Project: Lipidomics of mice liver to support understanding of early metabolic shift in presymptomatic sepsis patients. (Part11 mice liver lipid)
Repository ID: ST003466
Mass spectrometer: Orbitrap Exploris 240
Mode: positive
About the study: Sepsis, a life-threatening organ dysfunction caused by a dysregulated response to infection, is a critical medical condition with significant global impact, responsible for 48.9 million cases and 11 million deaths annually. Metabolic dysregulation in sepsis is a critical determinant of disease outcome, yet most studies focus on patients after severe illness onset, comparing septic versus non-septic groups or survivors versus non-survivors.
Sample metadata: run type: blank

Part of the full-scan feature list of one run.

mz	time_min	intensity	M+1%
223.064	0.87	2.2e5	-
272.258	0.88	1.2e6	20
230.211	0.88	2.3e5	-
254.248	0.88	2.1e5	-
304.285	0.92	5.4e5	17
302.305	0.96	8.3e5	19
258.279	1.01	2.6e5	-
318.300	1.04	5.4e5	20
297.082	1.06	9.1e5	-
223.064	1.06	5.9e5	-
389.112	1.06	4.9e5	34
411.094	1.06	4.4e5	31
434.170	1.06	4.4e5	35
371.101	1.06	3.9e5	36
299.062	1.06	3.7e5	-
282.905	1.06	3.6e5	-
427.068	1.06	2.9e5	30
258.243	1.15	6.5e5	15
402.358	1.38	2.5e5	27
529.399	1.40	7.1e6	29
528.392	1.40	4.8e5	-
463.131	1.41	1.5e6	41
508.189	1.41	9.8e5	45
371.101	1.41	8.8e5	33
297.082	1.41	7.4e5	-
445.120	1.41	6.7e5	39
223.064	1.41	6.1e5	-
485.113	1.41	3.3e5	35
480.157	1.41	3.2e5	44
299.062	1.41	2.8e5	22
501.087	1.41	2.5e5	40
487.353	1.46	3.5e5	26
654.332	1.55	1.0e7	37
637.305	1.55	3.2e6	38
696.379	1.55	1.2e6	34
675.261	1.55	2.5e5	29
710.394	1.56	4.5e6	43
682.363	1.56	4.1e6	40
680.348	1.56	5.4e5	46
659.287	1.56	3.8e5	50
219.174	1.66	3.1e5	12
554.176	1.99	2.2e6	49
371.101	1.99	1.9e6	31
582.208	1.99	5.6e5	54
537.149	1.99	5.0e5	47
270.316	2.05	4.4e5	20
628.195	2.90	3.3e6	57
223.064	2.90	2.6e5	-
371.101	2.91	4.2e5	31
656.227	2.91	3.9e5	57
445.120	3.21	2.6e5	36
223.064	3.36	2.1e5	-
538.145	3.37	9.2e5	-
521.118	3.37	6.4e5	48
540.143	3.37	2.7e5	33
299.062	3.37	2.5e5	20
539.145	3.44	4.3e5	-
368.425	3.54	2.3e5	23
538.145	3.56	6.2e5	50
521.118	3.56	4.4e5	41
702.214	3.73	4.1e6	64
730.245	3.73	4.1e5	70
338.342	3.90	4.3e5	24
596.223	4.13	3.0e5	44
612.163	4.34	1.5e6	59
595.137	4.34	2.1e5	60
615.162	4.38	2.6e5	-
822.481	4.48	2.4e5	54
776.232	4.73	2.6e6	72
804.264	4.73	2.6e5	71
640.195	5.39	3.8e5	61
670.242	5.39	2.2e5	65
686.182	5.73	9.8e5	67
850.251	6.13	1.5e6	78
759.588	6.53	4.1e5	44
738.647	6.96	1.8e6	46
714.214	7.14	2.8e5	60
536.166	7.17	5.5e5	51
760.199	7.52	3.1e5	71
924.270	8.01	9.0e5	84
775.596	8.09	4.8e5	51
753.613	8.11	1.5e7	45
752.607	8.11	9.1e5	-
546.488	9.14	4.1e5	42
490.426	9.15	4.8e5	40
518.457	9.15	3.8e5	-
473.399	9.17	2.1e5	39
610.184	9.50	5.9e5	58
998.288	10.45	4.9e5	94
681.484	10.45	2.8e5	-
685.436	10.45	2.6e5	53
736.543	10.47	2.8e6	51
722.528	10.49	3.8e5	-
680.480	10.50	5.9e5	-
708.512	10.52	9.6e5	56
663.454	10.52	8.8e5	47
723.532	10.52	2.4e5	35
684.203	12.19	3.1e5	69
440.358	13.14	2.3e5	-
614.484	13.16	2.9e5	-
